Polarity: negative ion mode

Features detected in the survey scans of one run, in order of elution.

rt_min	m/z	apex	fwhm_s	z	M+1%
0.07	142.899	4.1e0	3	-	-
0.08	146.938	2.2e1	6	-	-
0.08	218.875	9.1e0	4	-	-
0.08	190.872	5.5e0	5	-	-
0.08	136.859	2.0e0	5	-	-
0.09	134.992	1.0e1	5	-	-
0.09	104.926	4.1e0	2	-	-
0.09	239.899	3.0e0	2	-	-
0.10	103.919	8.1e0	2	-	-
0.10	352.841	7.1e0	4	-	-
0.12	150.923	6.1e0	5	-	-
0.14	178.978	1.5e1	6	-	-
0.14	148.897	3.0e0	3	-	-
0.16	144.899	5.1e0	7	-	-
0.16	115.918	4.0e0	8	-	-
0.19	165.903	3.0e0	6	-	-
0.19	350.854	2.0e0	4	-	-
0.19	134.986	1.6e1	3	-	-
0.19	162.986	1.1e1	5	-	-
0.19	160.892	1.0e1	3	-	-
0.19	176.856	3.0e0	4	-	-
0.19	182.904	3.0e0	4	-	-
0.20	469.776	1.1e1	7	-	-
0.20	103.923	9.4e0	6	-	-
0.21	118.929	2.0e0	4	-	-
0.22	190.929	2.1e1	11	-	-
0.23	106.993	2.0e0	5	-	-
0.24	183.013	1.7e1	5	-	-
0.24	140.904	2.0e0	5	-	-
0.25	570.685	3.0e0	3	-	-
0.26	146.940	2.3e1	10	-	-
0.26	103.916	9.1e0	3	-	-
0.26	658.702	3.0e0	3	-	-
0.30	218.875	7.1e0	4	-	-
0.30	234.911	5.1e0	6	-	-
0.30	118.942	3.0e0	9	-	-
0.31	229.016	4.1e0	4	-	-
0.31	132.871	3.0e0	7	-	-
0.32	115.924	8.1e0	4	-	-
0.33	263.865	1.0e1	13	-	-
0.33	307.862	8.1e0	3	-	-
0.34	137.008	4.7e1	31	-	-
0.34	134.986	1.3e1	4	-	-
0.34	128.931	5.1e0	3	-	-
0.34	132.871	3.0e0	7	-	-
0.35	218.860	1.3e1	6	-	-
0.35	217.860	1.1e1	8	-	-
0.36	165.914	4.1e0	4	-	-
0.36	114.932	3.0e0	5	-	-
0.36	156.897	6.1e0	5	-	-
0.36	229.025	5.1e0	4	-	-
0.36	440.841	3.0e0	4	-	-
0.37	161.891	5.1e0	11	-	-
0.37	541.712	3.0e0	5	-	-
0.39	178.841	4.1e0	2	-	-
0.40	182.900	4.1e0	5	-	-
0.41	263.855	9.1e0	3	-	-
0.42	161.908	3.0e0	3	-	-
0.43	173.868	1.3e1	7	-	-
0.43	118.993	8.1e0	7	-	-
0.46	102.950	2.7e1	13	-	-
0.46	206.973	2.6e1	8	-	-
0.46	103.921	1.0e1	6	-	-
0.46	207.931	3.0e0	4	-	-
0.47	183.015	1.2e1	7	-	-
0.48	116.931	1.8e1	4	-	-
0.49	307.855	1.0e1	5	-	-
0.52	162.980	1.1e1	5	-	-
0.52	116.927	2.9e1	18	-	-
0.54	134.990	1.2e1	14	-	-
0.56	103.921	1.2e1	4	-	-
0.56	115.923	6.1e0	3	-	-
0.56	142.944	5.1e0	5	-	-
0.57	183.011	1.4e1	5	-	-
0.57	156.895	7.1e0	6	-	-
0.58	100.935	8.1e0	4	-	-
0.58	118.989	1.0e1	6	-	-
0.58	180.903	5.1e0	4	-	-
0.60	180.894	7.1e0	6	-	-
0.60	165.902	6.1e0	5	-	-
0.60	158.899	5.1e0	5	-	-
0.61	102.948	3.6e1	7	-	-
0.61	134.985	1.3e1	7	-	-
0.61	162.905	5.1e0	4	-	-
0.62	146.938	2.2e1	5	-	-
0.62	190.930	2.0e1	7	-	-
0.63	150.914	3.0e0	4	-	-
0.64	229.018	5.1e0	5	-	-
0.65	206.973	2.3e1	7	-	-
0.65	183.012	1.0e1	5	-	-
0.65	132.866	4.1e0	6	-	-
0.66	118.993	1.1e1	5	-	-
0.66	103.921	1.0e1	3	-	-
0.68	174.882	8.1e0	3	-	-
0.70	145.933	1.5e1	4	-	-
0.71	744.852	4.1e1	2	-	-
0.72	275.961	4.9e1	3	-	-
0.72	728.882	4.6e1	3	-	-
0.72	648.841	3.0e1	3	-	-
0.72	228.968	2.5e1	3	-	-
0.72	246.956	1.7e1	3	-	-
0.72	360.937	1.6e1	3	-	-
0.73	544.862	2.7e1	3	-	-
0.74	132.982	1.3e1	4	-	-
0.77	145.097	4.4e1	2	-	-
0.85	845.561	4.9e1	2	-	-
0.85	671.685	4.2e1	2	-	-
0.86	319.091	3.9e1	3	-	-
0.87	839.895	3.4e1	4	-	-
0.89	738.656	1.3e1	3	-	-
0.90	535.040	5.3e1	10	-	-
0.90	439.091	5.2e1	3	-	-
0.90	549.058	4.1e1	4	-	-
0.94	535.031	5.5e1	8	-	-
0.94	135.922	5.1e1	5	-	-
0.95	640.096	4.9e1	4	-	-
0.95	129.020	4.1e1	4	-	-
0.95	117.019	3.4e1	4	-	-
0.96	492.992	4.7e1	5	-	-
0.96	280.034	3.7e1	2	-	-
0.97	712.935	3.3e1	3	-	-
0.98	675.950	2.8e1	3	-	-
0.99	872.973	4.2e1	5	-	-
0.99	226.804	2.8e1	6	-	-
0.99	117.016	2.1e1	7	-	-
1.00	360.722	3.7e1	5	-	-
1.00	627.916	2.1e1	5	-	-
1.01	504.742	4.5e1	5	-	-
1.01	370.809	1.9e1	3	-	-
1.01	406.767	3.7e1	3	-	-
1.01	234.884	3.6e1	5	-	-
1.01	116.930	1.9e1	3	-	-
1.01	173.012	1.7e1	6	-	-
1.02	617.962	2.4e1	6	-	-
1.02	168.893	1.8e1	5	-	-
1.02	129.018	1.7e1	13	-	-
1.02	725.890	1.6e1	4	-	-
1.02	790.969	1.2e1	5	-	-
1.02	621.006	7.2e0	5	-	-
1.03	607.068	1.7e1	4	-	-
1.03	640.671	1.6e1	3	-	-
1.03	149.047	1.3e1	8	-	-
1.04	247.843	3.9e1	8	-	-
1.04	383.776	3.2e1	3	-	-
1.04	270.844	2.5e1	8	-	-
1.04	628.917	2.4e1	5	-	-
1.05	323.031	3.1e1	6	-	-
1.05	492.892	1.3e1	4	-	-
1.05	521.710	9.1e0	4	-	-
1.06	535.026	3.8e1	2	-	-
1.06	528.045	1.5e1	2	-	-
1.06	183.014	1.1e1	5	-	-
1.07	492.999	2.6e1	4	-	-
1.07	135.024	1.3e1	7	-	-
1.08	137.008	4.1e1	17	-	-
1.08	116.928	2.1e1	5	-	-
1.08	617.955	2.0e1	6	-	-
1.08	134.868	1.6e1	9	-	-
1.08	112.985	1.6e1	14	-	-
1.09	536.025	7.1e0	5	-	-
1.10	168.897	1.1e1	6	-	-
1.10	151.892	9.1e0	4	-	-
1.10	394.933	6.1e0	2	-	-
1.11	173.008	2.0e1	4	-	-
1.11	639.084	1.8e1	5	-	-
1.11	378.045	9.6e0	3	-	-
1.12	152.897	2.6e1	15	-	-
1.12	588.086	6.1e0	5	-	-
1.12	284.905	1.3e1	4	-	-
1.12	423.017	1.1e1	5	-	-
1.13	655.031	1.4e1	4	-	-
1.14	224.882	2.4e1	7	-	-
1.14	789.969	1.2e1	3	-	-
1.15	602.125	3.4e1	5	-	-
1.15	604.079	1.8e1	7	-	-
1.16	602.136	3.8e1	4	-	-
1.16	295.889	1.3e1	6	-	-
1.16	163.060	1.1e1	7	-	-
1.17	566.158	2.7e1	5	-	-
1.17	737.072	1.2e1	4	-	-
1.17	862.187	7.1e0	3	-	-
1.18	177.035	6.1e0	6	-	-
1.18	116.006	5.1e0	6	-	-
1.18	505.162	1.7e1	4	-	-
1.19	620.009	2.8e1	9	-	-
1.19	247.846	1.4e1	3	-	-
1.19	611.137	1.4e1	3	-	-
1.19	168.891	1.3e1	6	-	-
1.19	167.878	6.1e0	4	-	-
1.20	620.019	2.6e1	5	-	-
1.20	288.068	2.0e1	10	-	-
1.20	179.051	1.4e1	4	-	-
1.22	307.079	2.6e1	11	-	-
1.22	179.047	1.7e1	12	-	-
1.22	479.963	1.5e1	6	-	-
1.22	146.039	6.1e0	4	-	-
1.22	340.922	4.1e0	4	-	-
1.23	459.949	1.1e1	4	-	-
1.23	160.011	1.1e1	6	-	-
1.23	272.087	4.4e1	10	-	-
